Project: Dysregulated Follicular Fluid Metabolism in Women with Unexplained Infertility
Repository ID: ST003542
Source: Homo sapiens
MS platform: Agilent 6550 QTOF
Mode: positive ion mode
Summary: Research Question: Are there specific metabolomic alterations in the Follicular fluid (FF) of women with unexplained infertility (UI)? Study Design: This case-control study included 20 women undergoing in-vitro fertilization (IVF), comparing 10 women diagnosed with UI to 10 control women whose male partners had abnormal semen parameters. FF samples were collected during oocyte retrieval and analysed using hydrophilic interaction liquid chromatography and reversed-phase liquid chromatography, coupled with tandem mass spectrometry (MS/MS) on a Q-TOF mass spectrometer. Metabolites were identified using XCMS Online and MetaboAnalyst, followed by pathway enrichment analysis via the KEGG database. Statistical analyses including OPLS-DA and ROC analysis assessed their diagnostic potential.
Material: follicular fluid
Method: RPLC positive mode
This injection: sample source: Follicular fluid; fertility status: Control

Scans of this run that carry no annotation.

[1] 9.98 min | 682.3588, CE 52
337.0170 [999];
163.0133 [368];
141.0671 [368];
147.1141 [326];
393.0830 [209];
469.1143 [157];
525.1830 [149];
581.2276 [111];
338.0215 [110];
175.0136 [79]

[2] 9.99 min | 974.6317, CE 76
104.1067 [999];
337.0208 [884];
393.0841 [755];
188.0240 [738];
560.7953 [677];
224.1705 [519];
110.0696 [486];
561.1851 [471];
313.2686 [381];
147.1236 [350]

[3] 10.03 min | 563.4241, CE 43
104.1083 [999];
339.2458 [443];
107.0832 [386];
275.1954 [344];
125.0102 [293];
411.2793 [241];
263.1950 [222];
166.0599 [216];
184.0707 [216];
116.9785 [206]

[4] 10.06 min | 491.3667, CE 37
123.1166 [999];
123.0821 [734];
185.1017 [689];
175.1465 [637];
114.0919 [612];
135.1128 [544];
121.1019 [522];
187.1451 [516];
105.0707 [493];
131.0825 [472]

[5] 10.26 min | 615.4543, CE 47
615.4517 [999];
125.1310 [918];
121.1015 [875];
122.9871 [616];
133.1080 [591];
109.0985 [524];
137.0977 [523];
177.1616 [518];
176.1488 [486];
299.1256 [482]

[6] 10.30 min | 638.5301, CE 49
337.0212 [999];
147.1164 [393];
393.0803 [280];
353.1857 [225];
337.0512 [181];
161.1302 [171];
456.2489 [165];
175.0141 [157];
141.0672 [156];
337.2020 [150]

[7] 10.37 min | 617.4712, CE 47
337.2285 [999];
107.0867 [684];
298.1503 [522];
617.4705 [397];
153.1305 [358];
339.2624 [284];
155.1117 [277];
477.3915 [257];
209.0673 [250];
111.1134 [238]

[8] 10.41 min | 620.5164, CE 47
339.2450 [999];
121.1010 [256];
618.4729 [215];
149.0594 [202];
131.0654 [178];
321.2219 [174];
184.0701 [167];
173.1307 [156];
179.1754 [146];
198.1358 [130]

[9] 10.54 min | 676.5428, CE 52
184.0726 [999];
124.9995 [171];
185.0759 [35];
104.1063 [26]

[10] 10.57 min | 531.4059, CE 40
104.9998 [999];
133.1006 [60];
105.0776 [51];
145.1113 [41];
125.0763 [41];
123.0090 [39];
107.0482 [39];
119.0889 [39];
265.0531 [38];
107.0904 [38]

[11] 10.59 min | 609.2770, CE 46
195.0640 [999];
174.0900 [753];
184.0706 [340];
104.1061 [292];
124.9985 [131];
397.2083 [125];
148.0732 [118];
109.0997 [106];
236.1286 [99];
173.0835 [99]

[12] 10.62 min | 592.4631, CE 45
104.1065 [999];
124.9990 [315];
184.0732 [229];
166.0661 [62];
105.1114 [53];
109.0999 [34];
165.1228 [31];
165.1597 [27];
111.1152 [26];
230.1595 [24]

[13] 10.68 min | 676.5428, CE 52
184.0728 [999];
125.0000 [142];
104.1063 [32];
185.0746 [30]

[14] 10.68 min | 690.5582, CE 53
184.0725 [999];
124.9992 [189];
166.0639 [25];
185.0753 [20]

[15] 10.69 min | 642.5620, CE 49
107.0837 [999];
109.0990 [932];
137.1281 [559];
523.3101 [521];
105.0706 [465];
269.2068 [451];
159.0764 [438];
179.1423 [432];
193.1540 [309];
217.0824 [300]

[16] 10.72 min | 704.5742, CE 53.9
184.0726 [999];
124.9994 [185];
184.1440 [42];
185.0755 [29];
166.0606 [23]

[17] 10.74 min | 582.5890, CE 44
282.2776 [999];
281.2905 [110];
184.0709 [62];
104.1054 [49];
283.2777 [32];
111.1230 [31];
297.1174 [22]

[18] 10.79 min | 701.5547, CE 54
184.0731 [999];
124.9990 [191]

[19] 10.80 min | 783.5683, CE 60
184.0723 [999];
124.9994 [155];
185.0747 [29];
166.0634 [24];
104.1059 [23]

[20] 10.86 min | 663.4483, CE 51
439.1996 [999];
383.1384 [909];
495.2598 [563];
327.0754 [469];
184.0709 [151];
251.0457 [77];
147.1157 [76];
307.1092 [68];
185.0730 [57];
280.2603 [47]

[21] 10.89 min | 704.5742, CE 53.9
184.0732 [999];
124.9994 [152];
184.1449 [34];
166.0610 [26];
104.1064 [23];
185.0749 [21]

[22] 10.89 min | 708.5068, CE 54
184.0724 [999];
124.9990 [309];
185.0756 [244];
495.2607 [95];
439.2000 [89];
186.0757 [83];
104.1055 [50];
383.1378 [39];
127.0005 [28];
126.0024 [21]

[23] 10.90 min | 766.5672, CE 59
184.0721 [999];
124.9993 [170];
102.1265 [119];
146.9802 [52];
104.1048 [51];
109.1001 [49];
117.0685 [46];
107.0834 [37];
145.1005 [34];
186.0749 [32]

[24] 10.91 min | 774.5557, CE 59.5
184.0723 [999];
124.9990 [162];
121.1021 [57];
166.0603 [48];
185.0766 [44];
105.0676 [44];
163.0139 [31];
104.1066 [24];
107.0831 [22];
162.9471 [21]

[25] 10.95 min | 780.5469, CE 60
184.0728 [999];
146.9810 [109];
124.9984 [94];
527.3173 [81];
166.0604 [67];
163.0131 [59];
107.0907 [54];
444.2187 [42];
480.2649 [39];
183.1128 [36]

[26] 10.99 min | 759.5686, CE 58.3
184.0724 [999];
124.9996 [159];
184.1226 [45];
184.1444 [38]

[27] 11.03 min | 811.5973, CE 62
184.0723 [999];
124.9992 [210];
185.0751 [72];
104.1057 [30]

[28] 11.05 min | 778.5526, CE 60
184.0719 [999];
124.9994 [275];
185.0750 [110];
133.1043 [99];
162.9471 [95];
104.1065 [74];
105.0679 [64];
109.1019 [58];
147.1142 [50];
145.0989 [43]

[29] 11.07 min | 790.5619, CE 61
184.0722 [999];
185.0755 [200];
124.9992 [189];
186.0771 [42];
104.1066 [27];
166.0621 [21]

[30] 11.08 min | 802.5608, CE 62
184.0721 [999];
185.0739 [238];
104.1056 [129];
124.9981 [117];
162.9456 [82];
163.0164 [53];
394.1713 [41];
132.0332 [39];
105.1036 [38];
105.0709 [37]
